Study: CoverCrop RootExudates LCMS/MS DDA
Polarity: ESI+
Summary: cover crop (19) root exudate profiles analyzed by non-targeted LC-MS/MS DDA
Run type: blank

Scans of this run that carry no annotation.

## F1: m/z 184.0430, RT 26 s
56.0505|5.0 71.0736|30.6 80.9741|6.0 80.9807|3.6 86.0970|47.8 87.0993|5.8 95.0594|3.0 98.9847|100.0 104.1033|2.2 104.1096|8.0 125.0003|100.0 139.0518|2.1

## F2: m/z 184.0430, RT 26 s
60.0776|2.4 71.0720|9.9 71.0787|2.5 74.0655|3.3 80.9652|2.1 80.9772|2.6 83.0589|4.2 84.9585|2.4 86.0979|60.4 87.1009|2.1 94.0511|2.3 95.0588|2.2 98.9852|99.4 104.1011|2.2 104.1083|2.3 109.0364|2.3 125.0016|100.0 126.0034|2.4 126.0089|2.2 161.1686|2.3 167.1059|2.4 168.0921|7.3

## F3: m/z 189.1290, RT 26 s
55.0532|4.1 60.0825|10.9 65.0387|3.7 67.0585|4.5 68.0485|5.8 69.0689|4.1 70.0587|6.6 70.0672|49.9 71.0459|3.9 74.0753|5.4 82.0485|4.9 84.0822|100.0 98.0601|9.7 102.0582|10.9 115.0896|4.5 116.0763|5.4 117.0480|7.2 126.1100|4.1 129.1087|4.7 144.1393|7.4 147.0537|3.9 157.1285|8.2

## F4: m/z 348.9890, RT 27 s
112.0970|8.5 112.1045|9.2 155.0154|15.8 156.0203|12.6 159.0052|9.8 161.9721|18.8 169.0264|20.0 171.0341|10.3 171.0409|36.4 171.0506|23.2 173.0238|12.1 184.9808|9.0 186.9972|23.2 187.0058|34.9 189.9650|22.7 200.0124|11.9 201.0114|7.3 201.0236|12.1 213.0199|10.1 215.0345|100.0 259.0211|13.6 261.0391|21.3

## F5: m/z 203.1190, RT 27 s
69.0321|2.4 70.0661|100.0 71.0609|17.6 71.0674|5.2 71.0776|3.7 72.0587|3.7 88.0907|6.8 97.9907|4.9 99.0246|2.8 101.0967|2.6 109.0293|2.1 112.0908|10.6 115.0338|2.5 116.0696|9.1 116.0773|9.8 130.0858|2.6 131.0619|2.8 144.0621|2.3 147.0637|2.7 158.1296|29.3 158.1399|13.7

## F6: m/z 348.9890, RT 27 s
84.0462|9.7 112.0997|31.8 140.9978|13.6 144.9684|8.7 145.9736|19.4 156.0185|8.1 161.9735|20.8 169.0240|32.6 169.0324|16.7 171.0416|50.6 184.9878|10.3 187.0043|28.9 189.9669|29.5 200.0155|14.7 201.0176|19.0 215.0289|56.0 215.0387|100.0 216.0356|9.9 246.0135|18.4 259.0181|18.6 261.0374|17.8 262.0433|8.0

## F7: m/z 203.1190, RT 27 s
70.0648|100.0 70.0699|24.9 71.0595|19.4 71.0670|12.6 81.0509|3.0 88.0842|7.7 88.0890|6.5 96.0451|2.6 107.0614|3.2 109.0314|2.0 115.0936|3.1 116.0712|10.9 116.0789|3.7 117.0794|2.4 144.0655|3.3 158.1275|24.8 158.1379|12.8 159.1327|2.3

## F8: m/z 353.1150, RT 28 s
84.0475|5.9 97.0709|4.7 111.0441|7.0 128.0714|54.4 130.0495|9.2 130.0876|24.4 130.0930|7.0 131.0501|4.6 134.0619|9.2 148.0761|7.2 164.0729|5.1 174.0780|100.0 192.0617|6.1 194.0817|12.8 194.0909|8.0 195.0876|5.0 208.0623|47.8 238.0727|17.5 251.0101|7.6 269.1173|6.5 271.1237|5.0 317.1411|4.7

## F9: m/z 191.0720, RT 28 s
62.0601|7.9 68.0551|6.1 79.0526|7.4 82.0655|7.0 84.0454|100.0 88.0780|5.2 104.0527|9.7 105.0709|9.2 106.0661|9.0 107.0649|5.1 114.0557|6.5 119.0334|7.1 128.0638|9.4 128.0719|13.3 131.0492|8.1 132.0799|10.9 135.0916|7.0 146.0943|9.2 173.0741|9.3 174.0706|13.3 174.0839|10.5 176.0616|6.0

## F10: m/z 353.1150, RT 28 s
97.0331|8.9 111.0421|5.0 128.0718|51.4 129.0779|8.5 130.0488|8.6 130.0575|7.3 130.0879|31.2 134.0600|6.0 142.0507|10.2 146.0965|5.9 162.0549|6.0 164.0704|8.2 174.0774|100.0 194.0830|7.2 206.0947|5.2 208.0622|74.0 209.0712|7.6 221.0855|6.8 226.0700|8.6 253.1184|8.6 269.1142|12.1 281.1243|6.2

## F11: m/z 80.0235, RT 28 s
50.0213|15.0 51.0223|15.8 53.0376|30.8 78.0383|100.0

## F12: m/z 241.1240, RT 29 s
58.0637|5.9 70.0663|11.9 83.0632|9.9 84.0505|5.8 84.0818|51.7 93.0445|5.0 95.0587|5.0 98.0945|6.5 98.1015|8.2 110.0717|100.0 116.0722|4.9 122.1053|5.2 126.0564|9.3 127.0930|12.5 128.1072|32.9 140.1033|4.2 144.0993|14.1 144.1099|8.0 150.0915|4.3 168.0968|4.9 196.0979|91.1 241.1256|4.4

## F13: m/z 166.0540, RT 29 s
77.0430|2.3 106.0676|14.7 107.0535|2.5 107.0736|15.8 110.0314|2.1 110.0421|3.1 120.0816|59.0 121.0884|100.0 122.0929|7.2 122.1014|2.3 124.0522|2.0 135.0315|3.3 148.0715|4.1 148.0798|6.8 149.0465|4.7 151.0631|14.6

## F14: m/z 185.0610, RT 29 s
70.0635|8.8 78.0387|9.5 80.0504|6.7 94.0640|9.0 95.0594|14.0 95.0664|6.9 98.0660|5.1 112.0755|11.0 121.0769|12.5 124.1150|5.7 126.0622|4.7 127.0908|4.9 138.0609|6.6 139.0879|100.0 139.1213|5.9 140.0401|4.6 140.0881|5.0 153.1044|10.6 154.1219|6.3 154.1318|11.5 167.1266|6.3 170.0442|4.4

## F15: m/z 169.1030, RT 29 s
70.0659|48.7 72.0832|29.1 77.0433|74.7 79.0530|28.5 81.0456|40.5 82.0667|36.7 83.0629|29.1 91.0591|29.1 94.0670|37.3 95.0287|51.3 95.0618|27.9 96.0417|39.9 96.0788|27.9 97.0778|52.3 98.0892|30.4 107.0671|31.1 109.0806|44.3 110.1041|64.8 123.0914|66.2 125.1096|100.0 126.1158|52.5 134.0607|80.7

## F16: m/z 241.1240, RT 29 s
58.0659|14.5 84.0798|32.9 84.0860|41.9 93.0457|11.9 95.0609|10.6 97.0737|27.3 97.0813|30.8 98.0834|18.1 98.0970|28.7 99.0924|39.2 110.0729|88.9 112.0737|9.7 128.1067|69.1 144.0972|12.1 144.1051|30.0 145.1235|10.8 152.0695|9.9 152.1090|16.2 168.1050|21.9 196.1003|100.0 197.1049|12.7 213.1636|22.3

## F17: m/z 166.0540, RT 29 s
79.0582|3.9 91.0535|3.4 92.0563|2.6 94.0651|2.9 106.0612|3.2 106.0682|8.6 107.0660|4.5 107.0713|8.0 107.0780|5.4 108.0830|2.6 120.0499|3.1 120.0804|63.7 121.0892|100.0 122.0910|3.3 122.0968|4.9 122.1028|4.4 123.0924|4.8 148.0633|2.4 148.0788|11.9 148.1115|7.1 151.0624|13.1 151.0723|6.3

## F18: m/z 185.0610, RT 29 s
69.0449|7.8 70.0645|8.3 81.0759|8.2 82.0647|8.5 84.0435|26.7 85.9838|10.7 88.0378|6.9 94.0644|9.7 95.0587|7.8 95.0662|13.9 96.0449|8.8 103.0483|14.2 104.0741|13.5 112.0753|14.6 119.0572|7.5 121.0782|35.7 122.0967|6.8 132.0509|12.1 139.0874|100.0 139.1239|7.1 144.0876|8.0 154.1205|18.3

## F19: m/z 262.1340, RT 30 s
69.0342|2.2 83.0871|4.2 96.0440|3.4 97.0287|21.0 112.1135|5.7 115.0384|6.2 126.0554|2.4 127.0396|6.8 130.0516|5.7 144.0658|22.2 162.0761|8.0 226.1432|8.7 244.1541|100.0 245.1588|10.4

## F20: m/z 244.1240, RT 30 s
69.0339|6.6 81.0340|5.2 83.0863|9.9 83.0920|3.6 84.0437|5.0 85.0302|5.3 96.0446|19.0 97.0295|100.0 98.0333|3.3 98.0615|4.5 100.1035|3.4 109.0292|3.8 110.0968|4.0 112.1149|6.8 115.0391|19.8 126.0574|6.7 127.0369|10.4 127.0481|3.8 144.0646|27.5 144.0735|7.1 162.0752|11.8 181.0947|3.4

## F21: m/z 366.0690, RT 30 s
96.0733|5.2 97.0772|7.3 110.0851|22.5 114.0550|8.1 125.0722|5.7 177.1039|5.8 177.1273|4.0 202.0977|4.4 204.1156|20.1 205.1217|44.7 206.1304|15.8 222.1254|31.2 223.1297|53.4 223.1412|17.5 224.1404|100.0 225.1554|4.6 236.0841|11.5 236.0937|4.8 284.0900|20.4 300.0820|7.4 302.1001|12.0 303.1028|5.7

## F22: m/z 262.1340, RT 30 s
83.0847|3.0 84.0446|2.6 96.0418|3.0 96.0495|3.2 97.0288|21.9 112.1144|4.8 115.0393|7.4 126.0551|2.9 127.0374|7.1 130.0506|6.1 144.0659|24.4 145.0520|2.1 162.0768|8.5 226.1441|10.3 244.1547|100.0 245.1582|9.5

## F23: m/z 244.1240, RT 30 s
69.0364|6.9 83.0843|19.3 83.0892|10.0 84.0463|6.7 84.0519|5.1 85.0312|5.5 96.0454|15.8 97.0296|100.0 98.0604|9.6 100.0436|4.6 109.0331|5.1 112.1132|10.2 112.1202|6.1 115.0398|28.9 126.0549|5.6 127.0390|29.9 129.0563|4.9 144.0651|42.6 145.0515|5.2 162.0782|17.7 199.0719|5.0 226.1448|7.3

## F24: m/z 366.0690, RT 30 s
110.0841|22.5 112.0994|18.5 114.0508|6.1 114.0589|11.8 176.1183|5.4 204.1120|21.4 204.1218|6.1 205.1136|8.9 205.1239|25.7 206.1274|28.6 206.1419|6.5 207.1095|5.4 222.1215|30.0 222.1309|17.5 222.1457|6.6 223.1318|100.0 224.1402|88.4 236.0838|19.6 254.0882|4.9 254.1063|4.8 284.0902|26.9 302.1014|26.7

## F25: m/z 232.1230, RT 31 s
55.0558|17.4 72.0475|27.1 85.0262|21.4 85.0324|34.3 86.0608|9.4 114.0555|62.9 115.0869|21.1 116.0497|10.4 130.0680|9.6 132.0652|70.5 132.0741|24.0 141.1091|12.2 142.0625|13.6 158.0620|12.3 174.0596|14.3 201.0433|18.8 201.0550|11.1 214.1422|100.0 214.1533|51.0 214.1635|12.1 215.1424|9.3 230.0477|12.6

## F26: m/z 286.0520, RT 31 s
142.1080|2.2 147.0566|2.6 161.0694|2.2 171.0623|2.3 185.0750|3.7 212.0543|2.4 212.0805|2.5 213.0620|10.1 213.0725|16.7 214.0721|2.1 222.0670|47.0 223.0776|3.6 223.0988|2.3 240.0778|100.0 241.0774|4.9 241.0888|4.9

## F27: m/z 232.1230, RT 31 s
72.0452|37.0 81.0705|17.4 83.0881|22.5 85.0297|56.1 96.0439|11.1 99.0472|14.3 114.0534|55.6 114.0605|19.5 115.0556|10.8 132.0619|29.2 132.0703|55.9 133.0492|17.7 158.9916|9.3 159.0653|10.8 168.1042|20.6 187.0426|13.0 187.0886|13.0 201.0484|21.7 202.0550|9.3 214.1427|100.0 214.1519|41.5 215.1404|14.0

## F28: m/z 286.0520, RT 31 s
70.0629|3.1 70.0715|3.6 80.0499|2.7 96.0794|2.7 106.0611|3.9 111.0642|3.3 112.0745|4.1 134.0724|3.5 136.9366|4.4 138.0307|2.9 139.9791|4.5 150.0195|3.8 170.1179|5.9 185.0932|5.1 194.1350|3.3 212.0599|7.4 213.0654|21.1 214.0741|5.5 222.0652|47.6 240.0759|100.0 240.0883|47.2 241.0794|9.3

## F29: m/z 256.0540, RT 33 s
55.0202|9.8 69.0602|7.1 95.0620|11.3 99.0932|6.8 101.0304|8.3 110.0731|38.7 120.0811|6.5 122.0726|6.5 124.0422|100.0 134.0677|8.0 136.9366|10.4 139.0575|7.7 152.9013|7.1 164.9309|7.7 183.1028|7.4 183.9584|6.8 193.0762|6.2 194.0969|9.8 195.0637|6.2 201.0660|7.4 210.0740|6.5 212.1203|8.9

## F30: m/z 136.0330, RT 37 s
67.0238|5.0 91.0505|7.8 92.0251|14.5 92.0350|19.8 94.0359|5.0 96.0668|11.1 108.0594|7.5 109.0560|11.1 119.0359|100.0 120.0368|7.2

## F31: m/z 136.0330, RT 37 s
73.0257|4.5 92.0244|24.7 94.0402|4.1 94.0475|7.1 119.0286|15.5 119.0372|100.0

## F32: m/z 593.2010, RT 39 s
351.9340|43.3 355.9116|31.7 366.9072|38.3 390.1270|38.3 429.1569|100.0 441.8415|43.3 465.9247|40.0 486.5100|30.0 539.1139|33.3 555.0375|35.0 561.9353|31.7

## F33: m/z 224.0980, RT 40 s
77.0379|13.4 77.0423|10.2 78.0419|5.3 79.0520|11.8 79.0575|24.7 91.0532|48.7 91.0615|27.1 92.0591|5.0 93.0710|100.0 97.9544|6.4 102.0509|10.6 103.0498|7.4 121.0644|14.3 136.9280|8.6 136.9340|5.7 137.9656|5.2 140.0758|4.2 161.0321|5.6 165.0497|3.4 165.0574|6.8 165.0678|7.3 181.0960|3.8

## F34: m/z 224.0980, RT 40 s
72.0426|5.4 77.0363|5.9 77.0407|18.1 79.0528|5.0 91.0588|100.0 93.0697|81.4 93.0767|15.3 96.9448|14.1 97.0819|13.0 97.9439|4.8 103.0530|7.7 103.0610|4.8 104.0555|4.8 108.0564|5.2 114.9508|5.6 118.9206|5.0 119.0435|5.2 121.0662|6.4 134.0345|7.9 137.9625|9.7 141.9390|12.0 165.0586|10.2

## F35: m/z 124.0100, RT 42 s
78.0330|100.0 79.0384|14.5 80.0503|68.0 81.0521|5.9 93.0615|2.3 95.0657|3.2 106.0294|7.0 122.0243|5.5

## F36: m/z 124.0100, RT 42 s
53.0394|2.1 78.0344|100.0 79.0394|4.8 79.0436|5.8 80.0499|78.5 80.0568|11.1 105.0523|2.9 106.0274|5.1

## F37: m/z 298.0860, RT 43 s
94.0359|6.5 110.0868|4.8 123.0266|11.1 128.9688|7.3 133.0436|5.3 135.9613|6.3 136.0613|100.0 136.0752|14.7 137.0637|5.1 139.9999|5.1 146.0927|4.6 149.9108|4.6 156.0756|5.3 167.0762|4.8 173.0782|5.3 176.0296|4.6 195.1095|4.6 197.1144|18.1 207.1149|10.2 220.1293|5.8 239.0798|5.1 280.1100|6.5

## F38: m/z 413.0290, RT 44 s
80.0437|4.9 112.0764|6.1 116.1050|4.9 152.0351|4.6 152.0679|4.9 185.0408|12.7 185.0491|7.2 217.0115|5.9 219.9965|4.9 221.0569|4.9 226.1059|5.6 239.0800|7.9 249.0711|6.6 251.0051|100.0 252.0090|7.7 252.0269|5.4 258.9719|7.4 262.1225|7.4 278.9944|5.1 283.1042|6.1 313.1107|5.1 341.1086|5.6

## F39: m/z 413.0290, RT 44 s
177.9186|4.0 185.0373|9.4 204.0447|4.2 216.1024|5.8 223.0883|6.0 224.0674|3.5 225.8945|3.5 239.0133|3.5 244.1576|5.0 251.0026|100.0 251.0186|14.4 251.0610|3.5 252.0012|3.8 252.8959|4.0 293.1280|3.5 295.9945|3.7 303.0918|3.5 303.7978|5.6 306.0579|3.8 349.0298|8.7 353.1148|3.7 403.8925|6.5

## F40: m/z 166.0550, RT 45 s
84.9591|100.0 92.0538|21.2 93.0725|6.1 94.0627|5.6 96.0654|8.8 106.0628|5.6 107.0275|10.1 107.0730|51.0 108.0818|8.3 113.9915|15.4 118.0647|6.1 120.0757|22.2 120.0828|25.8 121.0938|44.4 124.0531|11.4 135.0687|6.1 148.0731|15.4 149.0234|6.1 149.0394|16.3 149.0477|23.1 150.0510|11.6 151.0639|23.5

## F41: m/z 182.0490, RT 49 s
77.0389|4.7 82.0330|8.2 91.0539|100.0 92.0543|13.3 93.0765|5.7 95.0502|41.3 97.9714|62.0 100.9324|5.9 100.9387|11.7 100.9640|8.6 109.0803|4.7 119.0487|57.7 120.0444|8.4 121.0654|6.3 123.0464|16.6 124.0888|4.3 132.9660|4.5 136.0286|6.1 136.0766|7.2 136.0860|6.9 137.0798|4.9 138.9183|4.7

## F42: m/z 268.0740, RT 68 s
71.0165|5.3 79.0547|3.9 83.0851|3.6 92.0260|3.4 119.0452|11.9 136.0633|100.0 137.0570|6.7 137.0662|17.7 141.8425|5.8 142.9042|3.4 150.0316|3.7 152.9612|3.4 154.0161|3.1 164.0849|3.1 167.0598|4.1 170.0560|4.1 185.9622|4.1 187.0172|3.1 203.1057|3.4 207.0588|3.4 252.1003|3.7

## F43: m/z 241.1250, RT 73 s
70.0622|10.7 99.0516|10.7 109.0828|13.9 115.0570|12.8 120.9946|10.1 121.9597|17.6 122.0004|10.1 128.0309|13.9 128.1086|33.4 129.1129|13.9 130.1000|12.8 133.0716|19.2 136.9137|12.3 138.0235|13.9 138.9737|19.7 142.9886|10.1 143.0767|10.1 144.1022|15.5 158.9049|10.1 196.0754|10.7 196.0958|100.0 196.1067|39.2

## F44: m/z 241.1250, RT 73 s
70.0669|41.8 81.0371|19.4 84.0808|60.2 84.0867|43.7 85.0727|19.4 93.0665|31.1 96.0759|32.1 96.0859|22.3 99.0946|19.4 114.0813|22.3 118.9220|53.4 121.0621|22.3 124.8971|34.0 128.1043|49.5 128.1120|28.2 134.9892|29.1 136.9307|54.4 142.9118|25.3 158.9642|23.3 165.9268|40.8 194.1078|28.2 196.0986|100.0

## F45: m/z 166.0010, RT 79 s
79.0535|5.3 79.9453|5.0 84.9622|100.0 93.0716|5.0 94.0647|6.3 94.9706|19.0 95.0219|4.8 103.0549|21.8 103.0642|9.0 104.0521|6.5 111.0247|5.0 120.0433|6.0 120.0753|7.8 121.0925|5.0 148.0380|5.3

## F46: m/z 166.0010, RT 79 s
77.0339|4.1 84.9613|100.0 96.0823|6.4 103.0518|11.5 105.0321|5.1 105.0723|9.0 109.0870|5.8 110.0357|4.9 120.0795|12.8 120.0865|6.4 121.0801|11.3 121.0919|9.4 122.0589|13.7 137.0404|9.0 146.1002|4.7 149.0434|5.3

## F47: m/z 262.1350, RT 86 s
80.0492|4.6 96.0418|4.4 97.0326|17.4 99.0064|4.4 100.0365|4.4 100.0414|6.5 100.1143|4.8 106.0621|5.9 112.1190|6.5 115.0339|4.6 126.9922|7.5 127.0370|5.0 143.0638|6.9 144.0699|28.4 160.0560|4.6 162.0210|7.1 162.0724|10.0 176.0949|18.8 226.1439|10.2 244.1586|100.0 245.1516|9.2 255.0916|8.8

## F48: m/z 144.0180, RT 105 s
53.0367|4.8 58.9974|17.8 60.9873|5.5 61.0072|6.5 70.9991|6.5 72.0000|5.0 84.9618|20.0 85.0117|22.4 87.0230|41.8 87.0299|100.0 88.0337|11.5 89.0013|5.3 89.0101|18.8 89.0383|6.2 96.0451|8.7 96.0693|6.2 103.0624|20.7 112.0260|5.8

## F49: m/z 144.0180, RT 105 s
53.0363|7.3 53.0422|20.5 62.9737|5.6 62.9796|4.4 71.0038|9.8 80.0472|5.6 80.0510|12.8 84.9529|5.6 84.9630|26.7 85.0085|4.9 87.0248|50.5 87.0317|100.0 88.0308|4.4 89.0045|21.9 89.0151|35.8 93.0594|10.5 101.0352|6.1 103.0562|5.1 128.0512|5.4

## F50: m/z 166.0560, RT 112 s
77.0369|4.8 77.0429|9.2 79.0558|2.3 84.9613|29.0 91.0512|3.5 91.0573|6.7 93.0620|2.5 93.0686|12.5 102.0487|3.6 103.0553|100.0 120.0817|59.4 121.0885|4.3

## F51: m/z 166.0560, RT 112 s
77.0383|12.2 79.0536|6.1 80.0627|2.6 84.9603|15.3 84.9660|5.8 91.0544|8.6 93.0701|13.4 102.0463|2.7 103.0540|100.0 103.0602|26.8 104.0608|3.6 120.0809|87.2 121.0853|4.9 121.0960|3.7

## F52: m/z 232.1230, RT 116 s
85.0294|18.2 86.0337|6.8 98.0612|6.2 112.0779|6.0 114.0493|16.3 114.0551|12.5 115.0600|6.2 120.0475|10.9 130.9212|6.0 130.9289|7.1 132.0661|15.5 133.0867|9.5 142.1218|12.5 143.1110|6.0 146.0661|7.1 146.0971|12.8 153.0008|6.0 159.0917|7.9 161.0734|10.6 187.0775|10.9 190.9958|6.5 214.1478|100.0

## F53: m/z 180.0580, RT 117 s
67.0522|4.8 68.0163|6.5 94.0699|5.4 97.9762|11.5 107.0285|9.9 107.0343|9.8 108.0730|14.6 109.0300|12.8 109.0831|6.9 110.0370|51.7 116.0505|5.4 119.0393|11.1 120.0816|10.4 121.0500|7.5 121.0920|13.2 122.0560|13.0 135.0285|100.0 135.0402|15.0 136.0307|9.0 163.0670|23.0 178.0677|6.3 178.0794|5.4

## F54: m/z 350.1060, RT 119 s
86.0955|5.4 115.0455|12.0 123.0682|5.7 132.0626|6.9 132.0708|5.4 135.0323|6.9 145.0458|5.4 154.0455|5.7 154.0543|8.6 156.0767|6.0 161.0745|19.8 169.0553|8.0 185.9974|12.9 188.0783|100.0 188.0927|37.1 188.8779|30.3 193.0271|8.0 200.8446|6.9 201.0655|5.7 215.1046|5.4 267.1459|15.5 288.1392|11.7

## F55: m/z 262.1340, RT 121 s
83.0864|4.6 84.0481|2.2 96.0430|3.2 96.0498|4.0 97.0277|18.4 97.0347|5.3 112.1091|3.2 112.1176|2.3 115.0434|8.7 127.0404|6.3 144.0654|22.2 162.0814|10.4 226.1434|7.3 227.1553|2.1 244.1545|100.0 245.1593|13.6

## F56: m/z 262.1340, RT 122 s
69.0340|3.9 96.0456|7.7 97.0292|23.2 112.1103|4.1 115.0410|9.7 126.0608|2.9 127.0397|8.7 144.0660|27.7 162.0768|8.8 226.1392|5.7 226.1505|6.2 244.1546|100.0 245.1515|3.4 245.1648|8.5

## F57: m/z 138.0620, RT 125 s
55.9329|14.4 55.9381|19.7 61.9505|26.5 65.0389|15.2 80.0488|33.3 81.0598|59.8 82.0657|15.2 91.0519|31.1 91.0596|21.2 94.0650|100.0 94.0834|13.6 95.0612|22.7 95.0724|69.7 96.0814|50.8 96.9584|28.9 96.9627|83.6 104.0415|14.4 108.0757|48.5 108.0864|25.0 110.0967|53.8 120.0811|43.9 123.0654|19.7

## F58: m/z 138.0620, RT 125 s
55.9311|13.5 55.9357|34.1 56.9663|13.0 78.0473|20.4 81.0592|43.8 91.0561|13.6 92.0529|21.6 94.0661|100.0 95.0560|16.7 95.0681|39.4 95.0736|16.7 96.0801|55.6 103.0553|13.0 108.0795|34.4 108.0849|46.4 109.0803|23.5 110.0875|12.3 110.1075|18.5 120.0793|11.1 121.0254|18.5 121.0830|15.4 123.0668|11.7

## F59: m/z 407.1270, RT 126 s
69.0323|34.5 111.0457|69.1 126.9493|54.5 153.0032|83.6 168.1511|36.4 194.0856|38.2 215.1412|78.2 225.0542|72.7 228.0480|40.0 245.0323|45.5 245.1172|78.2 260.0922|38.2 263.1433|36.4 271.0815|40.0 279.8737|36.4 280.8146|72.7 287.1401|40.0 309.1618|100.0 318.1539|36.4 321.1472|89.0 346.1352|60.0 363.1502|45.5

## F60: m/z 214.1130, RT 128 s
55.0554|9.8 70.0646|44.3 72.0416|9.1 72.0465|9.7 72.0820|20.0 80.0517|10.4 81.0734|27.0 83.0827|19.9 83.0910|12.3 85.0313|28.3 86.0647|15.2 96.0444|15.4 98.0646|15.2 98.1003|14.3 113.0377|12.9 114.0538|100.0 116.0710|60.5 116.0782|14.6 131.9322|10.4 132.0631|26.2 132.0726|11.8 138.9697|8.7
